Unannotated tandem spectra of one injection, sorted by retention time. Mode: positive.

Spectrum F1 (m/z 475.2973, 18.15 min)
363.197 23
376.286 28
415.459 2
419.273 100
457.338 7
458.538 2

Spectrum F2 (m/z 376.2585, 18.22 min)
274.290 9
292.355 6
293.210 84
294.166 22
302.218 48
316.221 12
318.255 7
348.351 7
358.257 100
359.270 51

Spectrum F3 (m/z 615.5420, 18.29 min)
140.072 4
364.300 5
460.402 9
475.527 6
476.456 38
477.426 4
502.442 21
503.461 100
504.438 13
598.502 6

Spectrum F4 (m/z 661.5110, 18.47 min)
474.480 33
492.573 18
508.313 37
518.360 70
522.451 49
549.453 100
575.534 16
576.563 19
603.475 24
643.507 31

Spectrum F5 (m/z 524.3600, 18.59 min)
104.107 3
184.074 100
185.077 20
186.078 15
227.201 2
506.351 3
524.361 3

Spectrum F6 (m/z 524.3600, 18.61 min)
124.910 2
184.035 100
185.012 34
186.018 21
339.354 3
464.444 1
504.465 3
505.479 5
506.434 78
507.339 2

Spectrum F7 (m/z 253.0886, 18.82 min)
59.092 20
109.142 12
123.047 17
151.138 9
155.149 9
179.198 12
193.025 32
195.025 43
211.114 14
235.256 100

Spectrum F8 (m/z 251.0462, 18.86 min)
109.126 9
117.026 7
123.097 10
136.906 11
139.094 6
155.141 9
175.050 11
191.095 16
205.180 9
233.133 100

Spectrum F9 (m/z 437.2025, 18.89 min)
186.899 22
217.216 9
355.311 9
377.285 34
379.324 23
391.302 8
401.478 16
402.481 9
419.375 100
420.373 8

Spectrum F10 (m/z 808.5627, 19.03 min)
544.454 90
546.499 68
623.670 50
705.339 79
706.234 97
723.494 59
749.487 51
750.357 100
765.421 47
791.609 41

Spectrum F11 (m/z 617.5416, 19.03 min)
140.144 11
141.147 9
461.417 2
462.419 3
476.403 2
477.406 5
503.417 6
504.418 9
505.419 4
617.545 100

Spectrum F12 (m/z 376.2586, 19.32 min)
123.073 15
149.145 12
209.160 14
293.212 60
294.226 20
302.274 43
316.809 15
334.207 11
358.345 100
359.345 44

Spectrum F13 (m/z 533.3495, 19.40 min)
392.339 74
473.448 48
474.394 22
475.459 25
477.361 46
487.222 48
514.698 22
515.560 100
516.489 43
524.565 21

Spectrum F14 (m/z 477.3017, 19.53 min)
128.954 3
308.114 3
314.278 4
364.176 11
365.179 15
377.262 3
415.224 8
416.226 14
433.233 50
434.236 100

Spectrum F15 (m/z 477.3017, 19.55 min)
364.241 14
365.173 22
415.270 8
416.238 8
419.298 10
420.286 28
421.227 100
433.248 7
434.300 8
459.413 7

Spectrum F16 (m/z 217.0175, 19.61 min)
132.953 13
155.058 42
157.116 100
157.949 29
161.130 11
173.069 24
175.207 16
176.053 27
199.175 68
200.126 12

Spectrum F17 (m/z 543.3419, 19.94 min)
215.064 8
283.309 15
436.924 37
485.373 11
487.380 7
512.824 10
525.451 26
526.543 22
534.870 100
535.496 17

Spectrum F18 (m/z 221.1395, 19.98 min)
108.998 14
123.077 18
137.048 40
143.182 18
149.089 15
161.001 96
161.941 20
165.201 27
175.147 41
179.041 100

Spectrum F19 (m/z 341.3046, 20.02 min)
94.971 12
205.242 13
219.167 13
221.181 22
267.283 18
271.123 20
281.326 17
285.336 23
299.331 53
323.238 100

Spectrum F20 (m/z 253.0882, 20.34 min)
81.037 8
109.020 15
175.034 10
183.197 38
193.087 20
195.035 50
207.262 14
211.041 30
234.181 8
235.251 100

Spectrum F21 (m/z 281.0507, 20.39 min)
111.096 6
123.084 5
179.091 5
221.253 6
245.259 33
246.225 8
251.309 5
262.307 12
263.231 100
264.249 21

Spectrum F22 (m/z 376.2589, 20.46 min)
209.102 8
210.193 7
233.202 8
254.305 9
293.193 53
302.232 20
347.335 7
358.419 100
359.365 42
360.128 8

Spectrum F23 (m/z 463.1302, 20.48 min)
193.043 23
255.194 14
265.251 12
403.340 26
405.432 19
419.347 29
420.356 18
444.418 46
445.406 100
446.341 17

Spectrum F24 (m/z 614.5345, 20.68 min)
140.000 4
363.356 3
460.440 12
475.420 34
476.469 3
501.499 10
502.464 100
503.500 7
542.620 2
597.458 6

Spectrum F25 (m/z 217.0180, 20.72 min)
95.084 6
134.993 4
155.084 26
157.063 100
157.983 14
161.051 6
173.033 56
175.119 4
175.970 22
199.149 31

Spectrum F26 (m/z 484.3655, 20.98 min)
104.042 100
105.032 41
106.069 4
184.019 3
185.144 2
423.408 3
424.428 5
465.347 9
466.436 13
467.427 13

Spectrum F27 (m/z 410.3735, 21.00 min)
130.093 3
148.116 5
350.328 100
351.201 3
352.387 22
364.426 3
369.129 28
391.368 5
392.359 46
393.369 15

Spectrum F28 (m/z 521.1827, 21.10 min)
349.386 9
460.777 11
461.490 20
462.367 17
463.414 25
475.513 14
479.101 10
502.799 24
503.484 100
504.467 31

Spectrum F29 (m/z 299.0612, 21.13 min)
199.232 15
239.207 31
243.205 13
253.158 22
257.218 19
263.312 17
267.267 12
280.276 43
281.280 100
283.030 45

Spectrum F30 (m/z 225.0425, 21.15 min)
151.066 21
165.104 18
168.216 19
182.154 12
183.076 31
189.105 23
197.192 12
207.107 100
209.181 67
211.107 14

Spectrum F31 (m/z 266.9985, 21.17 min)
81.075 19
95.047 15
109.029 17
151.122 14
165.130 17
169.185 35
221.209 14
231.165 18
248.229 16
249.198 100

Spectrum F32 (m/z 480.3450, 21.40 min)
104.088 30
181.051 10
184.093 8
240.101 34
339.401 48
421.400 6
444.457 6
461.566 12
462.421 100
463.412 70

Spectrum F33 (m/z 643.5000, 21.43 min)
377.254 4
378.262 1
445.317 22
475.315 4
489.379 10
501.380 2
531.377 43
557.441 12
571.460 1
643.503 100

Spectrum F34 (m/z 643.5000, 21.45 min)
377.296 3
378.252 7
445.326 22
475.321 6
489.405 5
501.407 6
531.398 100
557.528 20
583.184 2
625.459 2

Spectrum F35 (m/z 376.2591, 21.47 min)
191.104 17
207.909 14
245.955 17
247.105 69
293.150 97
302.243 66
334.208 16
357.415 18
358.292 100
359.316 37

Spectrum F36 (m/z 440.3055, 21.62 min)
266.284 68
267.288 42
268.291 100
284.295 18
285.298 12
286.302 31
365.262 4
366.267 13
422.294 17
440.305 11

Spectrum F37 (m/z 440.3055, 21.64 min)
266.279 2
267.314 2
268.284 2
284.302 10
285.293 13
286.284 15
397.297 8
420.421 5
421.358 50
422.328 100

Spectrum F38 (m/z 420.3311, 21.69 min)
171.100 100
266.270 79
401.254 1
403.338 99
420.337 2

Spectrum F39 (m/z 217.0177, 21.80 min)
111.122 9
155.087 16
157.035 95
158.019 51
161.190 16
171.053 13
173.078 100
176.009 20
189.143 59
199.150 52

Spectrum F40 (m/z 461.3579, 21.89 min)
128.953 4
134.170 3
184.071 4
185.077 4
362.301 3
373.342 4
401.243 11
418.241 5
419.252 100
441.266 3

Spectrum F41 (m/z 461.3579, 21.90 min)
349.418 10
377.330 20
401.263 73
419.126 77
426.373 11
427.348 10
443.423 29
444.445 75
445.258 100
453.942 14

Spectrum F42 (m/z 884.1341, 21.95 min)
339.984 43
482.193 14
510.150 100
528.108 40
796.706 15
797.582 92
825.648 13
848.248 17
866.398 48
867.293 17

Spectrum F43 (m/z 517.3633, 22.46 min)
373.401 11
432.435 17
441.488 23
457.407 30
458.450 32
459.474 37
473.291 15
481.446 15
499.452 100
500.459 19

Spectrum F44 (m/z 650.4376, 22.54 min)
183.984 100
307.360 13
505.808 4
565.240 5
566.357 4
589.304 11
590.485 4
629.250 4
632.388 10
633.543 32

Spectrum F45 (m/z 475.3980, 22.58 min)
209.095 5
291.220 1
321.290 26
363.286 100
364.245 3
376.287 8
403.382 7
419.289 8
457.529 5
460.426 16

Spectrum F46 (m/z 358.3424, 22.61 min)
95.086 23
254.286 33
280.300 38
295.211 25
298.311 59
302.186 28
311.323 29
312.330 33
340.358 100
341.252 37

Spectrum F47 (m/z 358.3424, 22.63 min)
186.240 10
254.294 10
281.194 10
298.298 13
302.215 17
312.365 11
316.378 15
340.379 100
341.289 80
342.284 10

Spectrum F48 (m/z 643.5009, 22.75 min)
140.107 19
377.254 10
378.262 21
445.317 100
475.315 31
489.379 14
490.386 10
501.379 14
531.376 29
557.441 71

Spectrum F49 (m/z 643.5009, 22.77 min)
378.262 32
445.353 22
475.382 29
490.425 36
501.443 11
531.395 95
557.459 100
587.482 26
613.569 36
625.518 7

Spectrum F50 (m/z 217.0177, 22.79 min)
114.128 7
130.056 8
148.959 5
155.034 35
157.092 100
158.109 16
159.011 13
173.065 28
176.013 18
199.084 26

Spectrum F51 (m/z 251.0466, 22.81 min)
111.104 6
123.071 19
148.904 19
167.169 6
179.105 8
191.233 9
193.221 11
205.180 10
215.238 6
233.264 100

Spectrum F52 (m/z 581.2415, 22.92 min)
147.117 4
189.164 1
239.047 6
295.110 2
337.024 28
393.087 41
413.055 1
469.118 22
525.181 100
581.244 97

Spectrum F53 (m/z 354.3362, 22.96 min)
97.101 19
103.075 94
111.117 17
301.290 9
308.295 24
309.319 14
319.300 26
326.342 16
337.310 30
354.333 100

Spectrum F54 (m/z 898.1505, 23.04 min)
339.990 27
496.151 5
524.178 100
542.163 35
544.079 2
812.891 2
862.636 2
879.722 3
881.120 9
881.807 2

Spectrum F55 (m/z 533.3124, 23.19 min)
124.964 24
128.954 100
281.702 31
347.198 47
361.009 25
373.076 26
441.409 23
452.535 25
474.301 37
498.377 24

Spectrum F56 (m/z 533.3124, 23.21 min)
451.238 11
473.388 43
475.530 19
489.412 8
497.366 14
514.298 11
515.395 100
516.323 23
518.287 9
525.163 24

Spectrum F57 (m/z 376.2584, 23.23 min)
131.042 13
153.062 8
249.248 7
261.261 12
302.206 27
320.340 12
332.342 10
341.391 20
358.398 100
359.330 14

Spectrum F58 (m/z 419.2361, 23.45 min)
116.983 58
181.067 5
193.035 22
219.076 13
221.087 58
293.111 3
297.132 100
345.124 6
363.136 25
401.261 29

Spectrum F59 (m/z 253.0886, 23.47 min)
59.057 33
151.114 12
177.011 11
192.977 27
195.108 67
196.155 20
197.085 10
210.951 42
235.156 100
236.176 9

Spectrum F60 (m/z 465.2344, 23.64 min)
310.317 11
311.293 6
383.292 7
405.345 18
409.366 18
419.366 12
429.391 11
446.337 51
447.386 100
448.271 8

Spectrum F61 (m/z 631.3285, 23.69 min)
104.107 56
128.954 3
352.867 1
369.948 1
454.974 11
487.280 100
492.366 8
544.879 2
546.353 97
551.752 1

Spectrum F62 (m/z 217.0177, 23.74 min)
115.057 10
123.161 7
155.013 26
157.147 100
157.920 15
161.097 15
170.999 12
173.058 45
175.031 10
199.115 26

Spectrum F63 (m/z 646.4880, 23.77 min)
475.440 14
487.444 3
492.447 12
526.485 4
534.439 100
541.566 14
574.523 6
599.537 25
628.520 3
631.578 28

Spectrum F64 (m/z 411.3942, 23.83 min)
140.099 13
140.994 11
216.921 100
336.322 7
351.358 11
355.395 7
369.215 9
375.448 13
393.418 70
394.330 32

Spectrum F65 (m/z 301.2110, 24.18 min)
135.099 12
149.102 9
175.135 23
189.142 12
203.195 12
217.206 14
221.179 10
241.126 11
245.244 14
283.303 100

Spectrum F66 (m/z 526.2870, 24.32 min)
104.107 4
167.980 23
184.074 9
185.077 3
185.991 2
186.078 1
321.128 2
465.236 100
483.246 4
526.288 71

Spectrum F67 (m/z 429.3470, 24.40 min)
311.335 52
312.316 19
327.278 10
341.102 18
369.334 52
370.350 12
373.354 42
411.387 16
412.388 100
413.359 22

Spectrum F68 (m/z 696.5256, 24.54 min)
309.265 73
441.346 3
599.624 5
611.293 2
614.511 3
635.656 4
638.602 3
661.721 2
678.597 10
679.539 100

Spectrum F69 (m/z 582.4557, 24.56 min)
283.269 48
301.315 6
304.325 2
415.503 2
459.431 2
524.600 3
563.676 1
564.729 13
565.513 100
582.458 4

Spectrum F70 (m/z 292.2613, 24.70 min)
135.049 41
136.113 19
145.096 22
150.173 16
161.175 21
174.151 16
193.241 33
273.335 51
274.234 100
275.275 51

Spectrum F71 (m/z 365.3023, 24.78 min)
96.967 18
122.995 8
165.168 7
179.155 9
239.236 6
305.323 15
307.369 16
319.391 8
329.407 13
347.287 100

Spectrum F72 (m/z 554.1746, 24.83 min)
327.326 12
369.422 13
371.174 15
491.360 10
492.303 15
496.379 7
519.362 9
535.491 21
536.500 83
537.529 100

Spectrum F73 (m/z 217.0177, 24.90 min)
113.935 10
114.955 9
124.983 6
147.040 9
155.108 33
157.012 100
161.116 17
173.133 40
175.118 16
176.079 18

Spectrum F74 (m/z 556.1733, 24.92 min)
362.398 4
370.894 4
473.530 4
495.332 7
496.443 7
497.514 6
498.564 7
537.452 17
538.495 100
539.590 46

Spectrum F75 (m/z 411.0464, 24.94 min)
217.039 100
310.371 1
350.368 3
351.429 5
353.330 2
355.409 2
392.439 15
393.402 17
394.385 3
402.213 1

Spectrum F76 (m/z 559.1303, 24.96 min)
299.126 12
365.254 44
411.384 23
412.489 19
473.855 14
499.384 19
501.380 21
515.342 21
540.520 24
541.575 100

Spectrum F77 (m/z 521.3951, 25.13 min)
283.188 12
447.416 11
461.501 30
463.426 14
485.511 13
486.421 21
503.405 100
504.381 32
505.326 11
512.331 11

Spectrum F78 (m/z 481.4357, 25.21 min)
237.212 7
399.370 10
407.345 11
421.243 32
423.360 12
437.166 8
445.478 15
462.491 7
463.393 100
464.421 29

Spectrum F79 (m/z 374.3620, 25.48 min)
118.092 6
121.968 11
326.340 100
327.391 5
328.355 3
338.349 7
339.346 4
356.372 89
357.323 28
358.087 23

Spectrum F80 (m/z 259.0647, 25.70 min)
135.008 19
175.064 20
185.113 16
189.240 20
200.103 26
203.208 19
217.162 38
240.114 19
241.220 100
242.268 36

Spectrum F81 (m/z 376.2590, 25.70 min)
122.081 4
327.346 11
357.356 3
376.260 100

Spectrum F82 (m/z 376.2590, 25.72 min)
122.082 14
293.304 16
302.253 6
313.352 9
327.402 100
328.316 9
340.335 6
357.354 93
358.355 43
359.331 10

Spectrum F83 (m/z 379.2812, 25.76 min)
151.062 7
267.210 6
305.317 8
319.238 9
321.288 8
323.316 13
333.397 8
343.368 16
361.360 100
370.845 11

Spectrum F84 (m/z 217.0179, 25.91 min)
98.012 15
128.945 6
155.093 18
157.120 100
173.021 52
174.201 6
175.218 10
176.074 9
189.172 13
198.164 8

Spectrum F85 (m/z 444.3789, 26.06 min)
173.869 3
182.970 3
195.911 3
222.889 3
230.094 3
298.310 3
311.295 100
325.312 6
418.863 3
435.861 4

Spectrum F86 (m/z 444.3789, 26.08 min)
149.148 8
241.301 21
311.354 92
323.273 10
384.293 27
388.456 10
408.495 16
425.505 25
426.418 100
427.371 88

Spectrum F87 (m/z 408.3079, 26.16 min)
220.149 17
221.129 97
222.107 15
248.129 13
249.154 31
250.156 100
266.164 78
267.144 11
362.332 62
390.354 13

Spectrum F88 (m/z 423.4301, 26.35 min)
109.056 1
123.108 2
140.057 100
151.094 3
154.958 4
349.425 12
363.317 2
365.339 2
405.418 48
406.491 9

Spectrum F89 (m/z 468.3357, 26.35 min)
294.316 64
295.319 63
296.322 100
312.326 19
313.330 24
314.333 45
393.298 5
394.298 18
450.325 35
468.337 31

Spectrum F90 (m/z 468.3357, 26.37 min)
295.363 4
296.333 2
312.374 8
313.376 25
314.369 11
425.346 5
448.715 6
449.404 100
450.376 58
451.362 2

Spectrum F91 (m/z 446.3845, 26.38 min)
120.967 10
128.954 9
176.993 100
177.995 16
199.062 7
252.063 6
267.972 7
327.953 7
335.976 6
366.307 12

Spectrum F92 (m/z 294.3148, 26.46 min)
84.012 15
125.095 13
153.841 13
165.127 18
221.091 19
234.034 59
248.126 40
266.208 46
276.181 100
277.147 47

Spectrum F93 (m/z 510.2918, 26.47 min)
104.107 29
125.000 1
167.980 38
184.074 6
185.991 1
449.241 100
467.251 5
510.293 73

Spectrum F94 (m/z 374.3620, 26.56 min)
179.109 5
219.150 7
255.247 9
291.299 6
310.358 12
326.308 100
338.389 6
339.252 9
356.326 93
357.287 99

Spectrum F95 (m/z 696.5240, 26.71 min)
171.088 47
215.153 1
227.140 100
227.984 2
271.232 2
303.240 2
359.203 2
599.620 2
678.412 4
679.545 10

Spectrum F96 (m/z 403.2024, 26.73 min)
272.311 2
283.258 10
291.173 7
300.360 5
301.135 2
329.193 4
347.158 100
384.407 17
385.356 17
386.305 2

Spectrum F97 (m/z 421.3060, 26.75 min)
155.001 6
207.167 6
295.265 4
361.355 11
363.426 9
365.361 12
376.363 10
385.449 11
403.438 100
404.469 7

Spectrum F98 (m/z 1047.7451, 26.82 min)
962.134 67
962.773 100
963.511 89
985.408 40
988.564 40
995.459 33
1005.043 25
1012.799 24
1029.544 56
1030.455 33

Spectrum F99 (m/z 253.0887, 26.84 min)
59.071 43
137.127 13
151.143 16
169.010 14
193.006 20
195.054 81
197.163 12
211.030 65
217.231 14
235.198 100

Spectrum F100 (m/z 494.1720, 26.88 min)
321.397 3
340.349 8
409.167 4
433.446 4
434.466 4
436.413 4
458.465 4
475.469 100
476.428 63
477.470 8

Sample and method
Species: Homo sapiens
Instrument: LTQ Orbitrap Velos
Study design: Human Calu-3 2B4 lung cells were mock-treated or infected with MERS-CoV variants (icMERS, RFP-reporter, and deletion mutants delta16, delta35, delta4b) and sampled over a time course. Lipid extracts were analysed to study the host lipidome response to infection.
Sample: material: Calu-3 2B4 cells; time: 0 hours; method: lipidomics, positive mode; treatment: MERS-CoV delta4b mutant infection
Project: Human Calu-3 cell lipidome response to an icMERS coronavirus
